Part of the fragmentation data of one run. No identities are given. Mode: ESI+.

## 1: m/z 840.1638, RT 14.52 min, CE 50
110.0715/100.0
120.0810/45.8
129.1020/44.0
157.1825/34.0
157.2001/27.0

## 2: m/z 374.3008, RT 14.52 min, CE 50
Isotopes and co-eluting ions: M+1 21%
55.0014/84.9
57.9077/89.2
58.0058/78.8
63.0613/83.5
64.0206/84.2
66.9723/89.3
67.9792/94.9
90.9801/80.1
94.0158/83.0
129.9137/89.7
140.8625/85.8
157.1057/99.4
167.2121/80.7
211.7788/92.1
216.0244/84.6
223.2581/94.3
234.7477/82.9
238.1018/83.2
252.8802/100.0
288.7816/89.1
293.7884/78.6
357.8752/80.2

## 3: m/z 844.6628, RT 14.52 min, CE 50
407.2404/100.0

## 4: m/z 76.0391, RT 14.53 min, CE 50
62.9992/57.3
69.9345/60.3
76.0394/100.0

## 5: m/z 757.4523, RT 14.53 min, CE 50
460.9330/85.4
633.4459/100.0

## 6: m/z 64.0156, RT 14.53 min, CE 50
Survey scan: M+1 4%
43.1717/100.0
43.3508/99.2
54.1226/84.3
58.3860/97.1
62.1726/99.1

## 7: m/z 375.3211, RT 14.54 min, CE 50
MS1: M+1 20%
68.9581/82.0
71.1229/87.5
78.8045/100.0
80.7366/75.6
199.2309/91.6
228.6515/96.7

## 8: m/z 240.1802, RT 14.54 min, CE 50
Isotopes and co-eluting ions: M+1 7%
65.7376/100.0
69.3210/93.0
106.7954/98.3
143.7567/95.4
178.5110/96.3
228.4164/92.2

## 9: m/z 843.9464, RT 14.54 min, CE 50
406.5909/76.7
702.4109/80.2
837.2166/100.0

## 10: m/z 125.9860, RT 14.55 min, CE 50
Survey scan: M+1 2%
80.0497/23.8
84.9598/49.6
108.0443/100.0
108.0531/21.0

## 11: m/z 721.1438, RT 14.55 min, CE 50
84.0806/63.1
86.0962/57.9
97.9929/27.1
110.0713/100.0
120.0811/34.1
620.9102/34.8

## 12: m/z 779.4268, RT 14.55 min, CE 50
815.7596/84.8
3784.8997/100.0

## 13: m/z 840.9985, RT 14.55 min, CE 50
637.3191/43.7
654.3545/72.9
678.6448/38.5
767.4473/100.0
772.4175/39.2
789.7498/48.3
820.4950/53.2

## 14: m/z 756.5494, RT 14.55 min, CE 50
84.0808/33.3
86.0965/36.8
110.0716/100.0
129.1030/25.8
654.3436/26.3

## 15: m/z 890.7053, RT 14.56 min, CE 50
445.2086/55.3
484.2867/36.2
553.3121/50.9
607.3569/36.2
654.3587/100.0
749.4465/45.9
767.4458/100.0
808.4367/46.5
857.4364/52.6
866.5126/71.1
875.4971/43.4

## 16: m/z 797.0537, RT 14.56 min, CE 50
601.1575/93.1
637.3402/82.0
654.3616/100.0
656.8831/73.3
767.4351/83.3

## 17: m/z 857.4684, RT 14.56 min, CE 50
477.2497/81.5
622.1086/100.0
626.2889/73.3

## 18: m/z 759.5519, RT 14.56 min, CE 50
514.9030/96.6
526.8939/90.6
649.7692/100.0

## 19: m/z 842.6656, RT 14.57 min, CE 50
418.0850/69.4
454.7312/87.6
692.6152/100.0

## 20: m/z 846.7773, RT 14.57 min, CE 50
423.9937/100.0
615.1847/85.3

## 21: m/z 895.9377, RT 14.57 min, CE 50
459.3694/100.0
879.4392/86.8

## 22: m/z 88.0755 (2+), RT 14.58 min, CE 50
43.0178/26.2
43.6448/7.1
70.0651/51.3
71.0492/8.9
80.5154/7.5
88.0758/100.0
97.0644/8.1

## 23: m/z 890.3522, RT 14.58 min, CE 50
644.3502/46.9
654.3622/85.3
688.4109/46.5
767.4388/100.0
814.7474/42.2
883.7873/58.3

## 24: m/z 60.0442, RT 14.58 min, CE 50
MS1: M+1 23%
41.4634/1.1
42.0338/1.8
43.0178/39.2
60.0443/100.0

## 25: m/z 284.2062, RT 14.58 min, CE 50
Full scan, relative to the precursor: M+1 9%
68.6422/77.8
141.2456/71.0
154.6806/76.7
186.1779/100.0
188.8164/88.2

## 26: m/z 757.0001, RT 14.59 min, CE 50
755.0039/100.0

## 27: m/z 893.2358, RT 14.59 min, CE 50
637.3328/98.0
767.4464/100.0

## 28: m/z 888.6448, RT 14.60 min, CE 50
101.9147/60.9
110.0711/100.0
129.1028/75.0
439.0376/58.3
495.2091/53.3
806.6315/59.1
833.6639/58.2

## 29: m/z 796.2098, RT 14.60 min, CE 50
613.2731/100.0

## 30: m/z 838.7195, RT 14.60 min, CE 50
110.0707/100.0
165.1038/60.6
367.0993/74.3
497.1445/71.3
645.8261/75.3
704.5508/68.8

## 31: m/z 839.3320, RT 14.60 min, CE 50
109.9638/52.9
110.0717/100.0
120.0807/63.8
124.0412/54.9
129.1024/61.3
390.6974/56.9
504.9809/56.1

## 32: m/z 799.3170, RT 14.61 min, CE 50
858.6740/84.1
1054.5939/100.0

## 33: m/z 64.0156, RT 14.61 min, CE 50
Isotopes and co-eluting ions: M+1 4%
41.1590/87.1
41.2765/82.7
43.0486/78.6
43.5294/80.5
43.7891/92.3
44.3448/79.2
45.7778/94.4
48.2387/87.0
50.4278/81.2
51.5534/80.7
51.6594/98.5
53.7195/88.0
56.1821/84.6
56.2479/100.0
60.2266/95.8
61.9238/89.8

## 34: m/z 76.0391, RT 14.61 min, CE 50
41.5006/62.6
49.1087/60.5
76.0393/100.0

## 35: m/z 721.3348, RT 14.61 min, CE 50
84.0809/71.2
86.0966/60.6
110.0716/100.0
120.0809/54.7
129.1020/32.2

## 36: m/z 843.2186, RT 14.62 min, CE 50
476.9600/100.0
478.0149/99.4

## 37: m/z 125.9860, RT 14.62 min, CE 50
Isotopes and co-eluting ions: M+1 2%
84.0635/22.9
84.9598/53.3
108.0444/100.0

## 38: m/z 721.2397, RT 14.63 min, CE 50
466.1696/74.2
470.4167/80.8
497.0302/97.9
552.2684/85.6
563.6467/79.8
576.5874/79.2
605.9198/73.3
623.3210/87.8
630.8238/100.0
635.8923/97.2
648.0502/80.0
682.5196/90.2

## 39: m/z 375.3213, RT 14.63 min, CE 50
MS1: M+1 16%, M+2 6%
75.0791/60.0
78.2671/65.0
150.4426/66.1
217.6754/60.8
228.4223/100.0
328.8427/62.5

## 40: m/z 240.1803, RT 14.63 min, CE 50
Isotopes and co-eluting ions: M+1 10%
74.0525/56.2
99.8445/56.1
103.6638/59.1
120.1630/56.3
120.2475/61.2
139.4336/57.5
228.4266/100.0

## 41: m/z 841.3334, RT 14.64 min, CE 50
400.1621/24.5
405.2275/21.9
510.0586/21.7
553.3125/35.6
654.3618/56.6
655.3629/28.4
738.4186/24.7
759.8969/22.0
767.4492/100.0
768.4475/48.8
772.4234/38.2
791.4103/37.9
808.4665/26.8
820.5003/27.0
822.3717/31.6

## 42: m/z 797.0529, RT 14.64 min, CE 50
553.3145/100.0
581.1937/59.9
654.3531/78.6
681.3951/53.7
767.4513/67.8

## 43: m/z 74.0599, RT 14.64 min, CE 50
46.0651/100.0
74.0603/8.4

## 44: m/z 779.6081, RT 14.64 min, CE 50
3806.7537/97.1
4384.6001/100.0

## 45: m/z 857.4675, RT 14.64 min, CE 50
452.1620/100.0
515.8690/91.2
561.9242/98.9
693.3492/93.8

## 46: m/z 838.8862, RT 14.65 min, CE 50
110.0712/100.0
193.4020/42.1
248.3198/50.7
473.6135/43.2
616.9872/43.5

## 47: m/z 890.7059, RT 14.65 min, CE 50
400.1658/29.3
476.2656/32.6
513.2689/29.1
524.2386/30.2
553.3071/55.3
554.2892/27.0
607.3398/31.6
654.3549/80.3
693.3818/24.9
698.3646/26.1
726.3831/32.5
749.4463/24.4
760.4160/25.6
766.4030/24.2
767.4477/100.0
768.4462/49.7
772.4196/31.8
775.4310/32.4
793.4228/28.3
805.9288/28.8
807.4163/30.0
866.5005/35.0

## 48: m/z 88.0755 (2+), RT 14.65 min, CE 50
43.0179/23.9
53.9876/7.5
61.3144/7.7
65.1364/7.8
70.0652/53.1
88.0757/100.0
100.3107/7.6
140.2132/7.8
147.0714/7.7

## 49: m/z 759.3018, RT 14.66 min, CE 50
402.2437/92.1
462.5464/100.0

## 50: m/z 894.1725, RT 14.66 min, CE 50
405.2237/98.4
871.9481/100.0

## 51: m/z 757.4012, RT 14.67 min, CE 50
412.2476/83.7
434.6857/88.7
446.4298/100.0
470.8400/92.5

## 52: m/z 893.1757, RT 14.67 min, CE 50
967.5655/96.6
1061.5686/100.0
1073.5275/93.5
1500.5526/98.8

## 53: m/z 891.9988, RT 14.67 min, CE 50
401.7365/78.5
410.8917/72.3
421.2538/68.3
449.5303/77.3
499.8102/75.8
560.0006/86.2
584.4765/83.5
608.3394/91.1
640.9273/71.5
670.8275/79.8
686.9703/78.8
693.2470/75.2
693.4270/75.3
693.5914/82.6
766.9020/92.3
797.2596/100.0
862.0810/81.3
867.6790/70.8
871.9903/86.4

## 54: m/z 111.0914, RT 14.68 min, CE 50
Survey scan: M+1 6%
70.0651/16.4
111.0916/100.0

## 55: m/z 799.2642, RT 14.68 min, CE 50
477.4519/100.0

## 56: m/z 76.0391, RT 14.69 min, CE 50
76.0395/100.0
76.1222/65.1

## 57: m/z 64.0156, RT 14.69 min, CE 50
40.9020/67.5
41.0398/62.8
42.2864/64.9
42.5732/73.6
43.2303/65.0
44.0266/76.2
44.1305/68.5
47.2798/65.2
49.5252/64.9
49.9188/67.2
51.0762/90.5
51.0837/69.8
51.9673/67.2
52.8848/66.7
53.5051/70.0
56.8943/62.1
56.8981/100.0
57.0119/72.5
57.5220/86.9
58.6418/81.0
60.2809/78.3
60.2962/66.5

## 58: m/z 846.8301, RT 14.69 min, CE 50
799.3040/100.0

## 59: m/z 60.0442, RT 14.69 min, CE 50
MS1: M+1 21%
42.0338/2.6
43.0178/36.7
60.0443/100.0

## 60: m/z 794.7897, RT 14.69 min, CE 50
361.4190/89.1
419.0710/100.0
484.6573/93.8
502.3900/82.5

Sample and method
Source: Homo sapiens (uninfected)
Instrument: Thermo Orbitrap Exploris 240
Sample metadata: time: 8 h; material: red blood cells; health: uninfected; treatment: vehicle (DMSO); chromatography: HILIC; Atlantis Premier BEH Z-HILIC (100 x 2.1mm, 1.7um)
Data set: A Metabolite-Based Resistance Mechanism Against Malaria
